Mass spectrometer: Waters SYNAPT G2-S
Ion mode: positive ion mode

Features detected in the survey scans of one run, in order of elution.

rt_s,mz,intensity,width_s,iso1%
151,194.949,2.0e2,25,-
151,145.030,1.9e2,8,-
153,193.927,4.1e2,36,-
153,195.908,3.2e2,11,-
153,124.966,1.6e2,11,-
153,173.926,1.4e2,7,-
153,159.111,1.3e2,7,-
153,138.954,1.1e2,19,-
153,218.864,1.0e2,9,-
154,191.913,2.1e2,18,-
154,274.882,1.3e2,13,-
154,142.981,9.3e1,11,-
155,170.092,3.1e2,11,-
155,98.963,2.9e2,6,-
155,173.074,2.8e2,34,-
155,110.002,2.5e2,14,-
155,193.914,2.4e2,6,-
155,89.064,2.3e2,8,-
156,114.957,3.5e2,8,-
156,140.984,2.3e2,11,-
156,172.128,2.3e2,9,-
156,170.984,1.1e2,10,-
157,190.933,2.2e2,10,-
157,101.958,1.7e2,12,-
157,136.071,1.6e2,11,-
157,94.959,1.5e2,18,-
157,103.949,1.3e2,7,-
158,118.080,2.6e2,20,-
158,192.946,1.7e2,9,-
158,258.888,1.6e2,15,-
159,192.156,5.3e2,8,-
159,109.963,2.3e2,6,-
160,179.102,2.3e2,13,-
160,186.937,1.6e2,33,-
161,143.955,3.3e2,34,-
161,96.931,1.6e2,8,-
162,181.928,2.8e2,18,-
162,112.964,2.1e2,51,-
162,181.981,1.7e2,21,-
165,114.959,2.7e2,23,-
165,88.007,2.2e2,11,-
165,154.984,1.8e2,26,-
165,92.993,1.4e2,16,-
165,223.904,9.7e1,23,-
167,218.613,5.1e2,6,-
167,141.050,3.6e2,8,-
167,218.864,2.4e2,21,-
169,536.214,4.8e2,8,-
169,308.111,3.6e2,10,-
169,140.961,2.7e2,43,-
169,573.245,1.8e2,8,-
169,219.171,1.4e2,26,-
171,587.229,6.3e2,10,-
171,280.873,5.8e2,13,-
171,207.982,2.5e2,6,-
171,120.005,2.0e2,21,-
173,100.950,5.5e2,16,-
173,219.934,3.6e2,18,-
173,136.917,3.0e2,11,-
173,170.090,1.8e2,21,-
178,182.957,6.0e2,17,-
178,118.079,1.8e2,14,-
180,168.950,1.8e2,25,-
180,170.114,1.7e2,20,-
180,122.053,1.5e2,15,-
180,158.968,1.4e2,14,-
180,118.018,1.2e2,17,-
182,114.978,2.0e2,28,-
182,152.975,1.6e2,14,-
182,301.076,1.6e2,6,-
183,111.962,4.6e2,22,-
183,136.923,1.9e2,12,-
183,197.125,1.7e2,15,-
183,282.905,1.3e2,18,-
185,138.966,5.1e2,9,-
185,154.977,4.5e2,21,-
185,173.074,4.2e2,13,-
185,284.238,3.9e2,8,-
185,284.294,2.7e2,15,-
185,92.960,1.7e2,30,-
185,116.023,1.5e2,40,-
185,267.901,1.2e2,15,-
187,139.957,2.8e2,14,-
187,199.177,2.6e2,17,-
187,177.123,2.4e2,41,-
187,179.058,2.2e2,12,-
187,140.954,2.0e2,14,-
187,172.972,1.4e2,14,-
187,144.987,1.1e2,18,-
188,272.878,3.0e2,23,-
188,209.925,2.8e2,14,-
188,105.957,2.3e2,15,-
188,162.930,2.1e2,15,-
188,168.009,1.6e2,16,-
188,177.942,1.4e2,15,-
191,99.037,6.6e2,7,-
191,136.926,3.4e2,31,-
191,142.953,2.0e2,18,-
191,173.926,1.9e2,12,-
191,171.973,1.8e2,10,-
191,204.960,1.7e2,33,-
192,169.084,1.9e2,14,-
192,179.985,1.6e2,16,-
192,160.959,1.3e2,33,-
193,193.925,2.9e2,24,-
193,250.116,2.5e2,11,-
193,133.058,1.4e2,9,-
193,92.993,1.3e2,8,-
195,116.970,4.5e2,17,-
195,166.954,3.5e2,16,-
195,114.957,3.0e2,15,-
195,235.167,2.6e2,14,-
195,136.916,2.5e2,12,-
195,182.024,1.6e2,15,-
195,184.880,1.3e2,6,-
196,99.962,4.5e2,12,-
196,110.002,4.0e2,13,-
196,183.108,2.2e2,27,-
196,181.982,2.1e2,7,-
196,318.868,1.9e2,12,-
196,190.929,1.5e2,14,-
196,159.007,1.4e2,14,-
196,138.981,1.1e2,16,-
197,100.926,4.5e2,5,-
197,157.997,2.7e2,14,-
197,174.144,2.0e2,21,-
197,94.958,1.4e2,17,-
198,140.996,4.2e2,16,-
198,280.099,3.7e2,12,-
198,78.977,3.2e2,19,-
198,179.060,3.0e2,23,-
198,109.963,2.5e2,36,-
198,153.992,2.1e2,40,-
198,115.959,1.7e2,14,-
198,163.035,1.4e2,6,-
199,98.963,3.2e2,10,-
199,176.981,2.9e2,17,-
199,177.944,1.9e2,18,-
199,90.970,1.3e2,21,-
199,89.064,1.0e2,10,-
201,184.990,5.0e2,7,-
201,118.081,3.7e2,12,-
201,240.116,2.5e2,17,-
201,133.921,1.4e2,44,-
204,161.009,4.2e2,20,-
204,131.924,3.7e2,21,-
204,141.929,3.6e2,37,-
204,93.968,3.5e2,7,-
204,157.079,2.5e2,13,-
204,138.958,2.5e2,14,-
205,200.142,5.1e2,16,-
205,158.968,2.5e2,10,-
205,172.129,2.4e2,13,-
205,224.916,1.1e2,12,-
206,156.038,5.2e2,13,-
206,202.892,1.5e2,14,-
208,114.960,2.9e2,13,-
209,189.040,3.3e2,7,-
209,143.954,2.0e2,24,-
209,199.144,1.9e2,15,-
210,154.977,3.4e2,25,-
210,140.962,2.5e2,38,-
210,262.861,1.4e2,12,-
210,166.990,1.4e2,12,-
210,86.946,1.2e2,16,-
211,191.139,6.5e2,11,-
211,126.980,4.1e2,7,-
211,184.881,1.6e2,9,-
211,413.277,1.6e2,12,-
211,182.027,1.4e2,9,-
211,194.950,1.2e2,14,-
213,134.936,4.0e2,21,-
213,186.936,2.1e2,8,-
213,199.175,2.0e2,8,-
213,280.872,1.8e2,15,-
213,133.920,1.7e2,7,-
213,207.983,1.7e2,7,-
216,142.955,5.5e2,10,-
216,166.953,4.0e2,11,-
216,140.063,3.6e2,9,-
216,116.925,2.5e2,22,-
216,284.295,2.2e2,14,-
216,269.920,1.1e2,9,-
217,156.038,3.9e2,10,-
217,246.862,3.0e2,7,-
217,214.138,1.8e2,10,-
217,122.091,1.6e2,9,-
217,102.948,8.8e1,21,-
218,174.124,2.4e2,14,-
218,127.950,2.3e2,12,-
218,202.890,2.3e2,9,-
218,250.117,2.1e2,9,-
218,131.998,2.0e2,7,-
218,136.915,1.8e2,4,-
218,156.956,1.5e2,24,-
218,118.018,1.3e2,16,-
218,161.090,4.3e2,5,-
219,192.938,5.4e2,17,-
219,101.958,1.6e2,17,-
219,198.936,1.3e2,10,-
